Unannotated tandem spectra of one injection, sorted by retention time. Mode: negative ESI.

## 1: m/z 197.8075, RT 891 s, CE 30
61.9871/6
160.8414/38
162.8384/100
197.8076/98

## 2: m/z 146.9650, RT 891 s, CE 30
61.9871/100

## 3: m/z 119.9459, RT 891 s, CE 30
61.9870/100

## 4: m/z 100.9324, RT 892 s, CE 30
99.9247/57
100.9324/100
100.9597/1

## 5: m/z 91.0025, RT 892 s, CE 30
63.8173/76
72.3522/97
73.8433/100

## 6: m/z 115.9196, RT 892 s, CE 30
66.0552/8
83.0768/8
115.9195/100

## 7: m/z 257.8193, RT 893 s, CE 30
219.8452/47
221.8423/100
257.8192/8

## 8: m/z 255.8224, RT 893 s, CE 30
219.8453/100
255.8229/4

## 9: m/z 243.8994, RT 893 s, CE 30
61.9871/100
197.9060/44
243.8999/40

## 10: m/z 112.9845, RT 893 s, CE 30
53.0144/94
59.6788/83
63.0478/87
68.9946/98
88.3064/83
105.2906/100

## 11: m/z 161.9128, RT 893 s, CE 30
115.9196/100
161.9128/28

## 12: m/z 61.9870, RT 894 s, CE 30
61.9870/100

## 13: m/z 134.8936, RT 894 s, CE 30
134.8645/26
134.8937/100

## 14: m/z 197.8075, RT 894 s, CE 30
61.9870/5
160.8415/35
162.8384/94
197.8076/100

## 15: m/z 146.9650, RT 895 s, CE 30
61.9871/100

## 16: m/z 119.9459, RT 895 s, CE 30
61.9871/100

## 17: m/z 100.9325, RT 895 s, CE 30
76.0919/1
100.9324/100

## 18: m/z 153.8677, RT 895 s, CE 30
51.9981/2
63.9673/2
153.8679/100

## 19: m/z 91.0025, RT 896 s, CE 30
52.5753/100
57.4807/98
60.5145/83
61.9033/81
71.2579/80
81.0680/89

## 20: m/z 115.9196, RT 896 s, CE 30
51.2190/9
53.3201/11
56.2264/13
73.7191/11
76.3894/9
97.6225/10
99.9248/14
115.9195/100

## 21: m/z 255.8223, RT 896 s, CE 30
219.8453/100
255.8222/4

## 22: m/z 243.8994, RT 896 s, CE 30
61.9871/100
197.9059/42
243.8997/38

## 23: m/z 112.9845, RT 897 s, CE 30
62.2731/80
64.0776/80
68.9944/100

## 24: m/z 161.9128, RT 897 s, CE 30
115.9196/100
161.9129/30

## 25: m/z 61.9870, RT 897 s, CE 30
61.9870/100

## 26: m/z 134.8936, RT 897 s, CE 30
60.0714/1
99.9234/1
134.8937/100

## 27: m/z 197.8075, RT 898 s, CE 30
61.9870/3
160.8413/32
162.8384/80
197.8075/100

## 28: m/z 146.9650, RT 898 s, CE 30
61.9871/100

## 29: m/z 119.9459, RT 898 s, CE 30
61.9870/100

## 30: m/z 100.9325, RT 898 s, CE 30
73.0284/1
100.9324/100

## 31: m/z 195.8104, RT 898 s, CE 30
160.8413/100
195.8106/76

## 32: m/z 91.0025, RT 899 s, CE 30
54.9402/88
61.5299/100

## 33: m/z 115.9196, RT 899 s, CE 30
89.0134/14
99.9249/9
115.9195/100

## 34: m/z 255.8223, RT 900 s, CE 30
219.8452/100
255.8212/5

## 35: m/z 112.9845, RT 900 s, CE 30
50.0211/61
61.9148/54
61.9251/61
68.9945/100
90.0119/58

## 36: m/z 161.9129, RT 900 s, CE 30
115.9196/100
161.9126/28

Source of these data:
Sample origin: Arabidopsis thaliana
Acquired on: Thermo Q Exactive HF hybrid Orbitrap
Material: plant tissue
Method: HILIC amide, negative mode
Study: Arabidopsis Nit1 knockout metabolomics
